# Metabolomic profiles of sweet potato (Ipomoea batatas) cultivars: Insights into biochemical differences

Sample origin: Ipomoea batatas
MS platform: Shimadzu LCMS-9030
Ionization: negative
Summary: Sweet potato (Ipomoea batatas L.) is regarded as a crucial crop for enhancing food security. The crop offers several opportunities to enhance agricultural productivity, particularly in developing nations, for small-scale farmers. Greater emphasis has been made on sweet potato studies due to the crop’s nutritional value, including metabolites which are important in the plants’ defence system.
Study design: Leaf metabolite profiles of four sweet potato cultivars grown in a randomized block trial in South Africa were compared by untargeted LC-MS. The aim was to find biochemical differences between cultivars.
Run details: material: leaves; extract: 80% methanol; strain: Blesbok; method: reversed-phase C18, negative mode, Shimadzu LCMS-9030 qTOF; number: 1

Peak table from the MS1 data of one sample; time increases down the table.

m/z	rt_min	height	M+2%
447.0010	4.28	3.5e3	-
447.2234	4.28	1.6e3	-
549.3283	4.28	1.2e3	-
457.1759	4.28	1.8e3	-
783.2584	4.28	1.6e3	-
531.1159	4.28	1.1e3	-
617.2634	4.29	2.6e3	-
751.2309	4.29	1.5e3	-
545.2029	4.29	1.0e3	-
533.2399	4.29	9.9e2	-
530.1771	4.29	9.4e2	-
589.1942	4.29	1.6e3	-
299.0566	4.29	3.0e3	-
547.3134	4.29	2.8e3	-
537.3290	4.29	1.3e3	-
755.2506	4.30	2.9e3	-
515.2314	4.30	1.2e3	-
536.3191	4.30	9.5e2	-
617.2254	4.30	2.0e3	-
597.2211	4.30	1.4e3	-
580.2127	4.30	3.1e3	-
469.1756	4.30	2.1e3	-
605.3185	4.30	1.3e3	-
459.2611	4.30	1.0e3	-
523.1858	4.31	1.2e3	-
392.2071	4.31	1.1e3	-
160.0800	4.31	1.8e3	-
379.1095	4.31	1.1e3	-
743.2585	4.31	3.0e3	-
385.0271	4.31	9.9e2	-
439.1524	4.32	2.1e3	-
712.3648	4.32	1.3e3	-
903.6669	4.33	1.7e3	-
512.1876	4.33	1.4e3	-
699.2695	4.33	1.3e3	-
609.3506	4.33	1.3e3	-
495.2512	4.33	1.1e3	-
371.0329	4.33	1.0e3	-
387.2029	4.33	9.6e2	-
616.1801	4.33	9.3e2	-
621.2208	4.33	2.9e3	-
709.3951	4.33	1.2e3	-
659.2718	4.33	1.2e3	-
515.2534	4.33	2.1e3	-
967.6660	4.33	1.8e3	-
744.2622	4.33	1.7e3	-
209.1181	4.33	1.3e3	-
950.8292	4.33	1.2e3	-
593.2243	4.33	1.1e3	-
943.6487	4.34	1.9e3	-
467.1939	4.34	1.9e3	-
305.0617	4.34	1.6e3	-
577.2316	4.34	1.3e3	-
950.8468	4.34	1.2e3	-
649.2242	4.34	9.6e2	-
711.3610	4.34	3.1e3	-
390.1929	4.34	2.4e3	-
739.2630	4.34	1.6e3	-
615.1742	4.34	1.4e3	-
583.2390	4.34	1.2e3	-
623.2339	4.34	9.1e2	-
966.6633	4.34	2.6e3	-
565.2365	4.34	1.5e3	-
533.2982	4.34	1.5e3	-
404.9708	4.34	1.4e3	-
571.2331	4.34	9.7e2	-
417.2135	4.35	1.9e3	-
401.1828	4.35	1.1e3	-
721.2443	4.35	9.3e2	-
547.1836	4.35	9.2e2	-
793.2411	4.35	9.1e2	-
711.2676	4.35	2.1e3	-
717.2795	4.35	9.6e2	-
603.2869	4.35	1.7e3	-
490.2806	4.35	1.7e3	-
648.2216	4.35	1.5e3	-
669.2767	4.36	1.3e3	-
573.2380	4.36	1.1e3	-
536.3180	4.36	9.9e2	-
725.2470	4.36	9.0e2	-
716.3029	4.36	2.8e3	-
505.2301	4.36	2.2e3	-
495.1995	4.36	1.4e3	-
707.3307	4.36	1.3e3	-
615.2482	4.36	9.3e2	-
785.3626	4.36	9.2e2	-
457.2058	4.37	1.2e3	-
367.1530	4.37	3.0e3	-
673.2891	4.37	2.6e3	-
453.2199	4.37	1.7e3	-
559.3187	4.37	9.9e2	-
535.3137	4.37	2.4e3	-
479.1967	4.37	2.0e3	-
717.3025	4.37	1.7e3	-
483.2006	4.37	1.7e3	-
687.2330	4.37	1.6e3	-
724.2392	4.37	9.4e2	-
678.2348	4.37	9.2e2	-
477.1812	4.38	1.0e3	-
456.2012	4.38	3.8e3	-
590.3275	4.38	1.1e3	-
371.1385	4.38	9.8e2	-
511.2479	4.38	9.4e2	-
447.2576	4.38	9.1e2	-
499.2191	4.38	9.0e2	-
723.2368	4.38	2.0e3	-
455.2276	4.38	1.4e3	-
603.2778	4.38	1.3e3	-
705.2488	4.38	1.0e3	-
676.2727	4.38	9.7e2	-
666.2865	4.39	2.8e3	-
589.3243	4.39	2.5e3	-
380.9933	4.39	1.7e3	-
572.2535	4.39	9.2e2	-
541.2666	4.40	2.9e3	-
495.2609	4.40	2.0e3	-
621.2930	4.41	2.6e3	-
663.3040	4.41	1.7e3	-
515.2518	4.41	2.1e3	-
416.1607	4.41	1.5e3	-
517.2671	4.41	1.3e3	-
567.2485	4.41	9.6e2	-
667.2887	4.42	1.3e3	-
467.1388	4.42	1.8e3	-
337.1331	4.43	2.4e3	-
631.2083	4.43	3.0e3	-
578.2715	4.43	9.1e2	-
757.2753	4.43	1.6e3	-
713.2846	4.43	1.1e3	-
370.1719	4.44	1.9e3	-
553.2275	4.44	1.8e3	-
494.2147	4.44	1.1e3	-
605.3193	4.44	1.0e3	-
789.3018	4.44	9.2e2	-
632.2118	4.44	1.2e3	-
574.3251	4.44	2.3e3	-
489.2660	4.45	2.1e3	-
453.2135	4.45	1.4e3	-
407.1387	4.45	1.4e3	-
729.2794	4.45	1.8e3	-
750.2777	4.45	1.1e3	-
657.2587	4.45	1.0e3	-
515.2314	4.45	9.3e2	-
433.2084	4.46	3.3e3	-
401.0886	4.46	2.3e3	-
685.2903	4.46	1.5e3	-
515.2841	4.46	1.4e3	-
615.2503	4.46	1.1e3	-
497.2044	4.46	9.6e2	-
293.1066	4.46	1.4e3	-
581.2253	4.47	2.3e3	-
493.2140	4.47	2.1e3	-
699.3578	4.47	1.7e3	-
583.2194	4.47	1.3e3	-
495.2275	4.47	1.3e3	-
871.4569	4.47	1.6e3	-
537.1997	4.47	2.0e3	-
467.2229	4.47	1.1e3	-
536.3725	4.47	1.0e3	-
583.2283	4.48	9.6e2	-
557.1719	4.48	1.2e3	-
695.3289	4.48	9.7e2	-
697.3453	4.49	1.8e3	-
493.2109	4.49	1.6e3	-
225.1496	4.49	1.1e3	-
357.0620	4.49	2.7e3	-
543.2814	4.49	9.3e2	-
383.1393	4.49	1.7e3	-
803.3164	4.49	1.1e3	-
537.2341	4.50	1.6e3	-
405.2041	4.50	1.3e3	-
415.2713	4.50	1.1e3	-
749.3441	4.50	1.1e3	-
887.4203	4.50	1.1e3	-
677.2836	4.50	1.0e3	-
671.2720	4.50	9.7e2	-
499.1595	4.50	1.4e3	-
515.2530	4.51	2.5e3	-
362.1907	4.51	1.4e3	-
665.3202	4.51	1.2e3	-
357.1923	4.51	9.5e2	-
443.2292	4.51	3.0e3	-
469.1708	4.51	1.9e3	-
441.2512	4.51	9.8e2	-
600.2967	4.52	1.7e3	-
444.2331	4.52	9.6e2	-
209.0947	4.53	1.9e3	-
546.2331	4.53	1.6e3	-
449.2766	4.53	1.7e3	-
425.1808	4.53	1.6e3	-
509.2389	4.53	1.4e3	-
491.2871	4.53	1.3e3	-
385.0933	4.53	1.1e3	-
613.3012	4.53	9.9e2	-
601.2976	4.53	1.1e3	-
631.3358	4.53	1.0e3	-
659.2360	4.53	9.9e2	-
579.2825	4.54	1.9e3	-
395.2057	4.54	2.4e3	-
297.1203	4.54	1.1e3	-
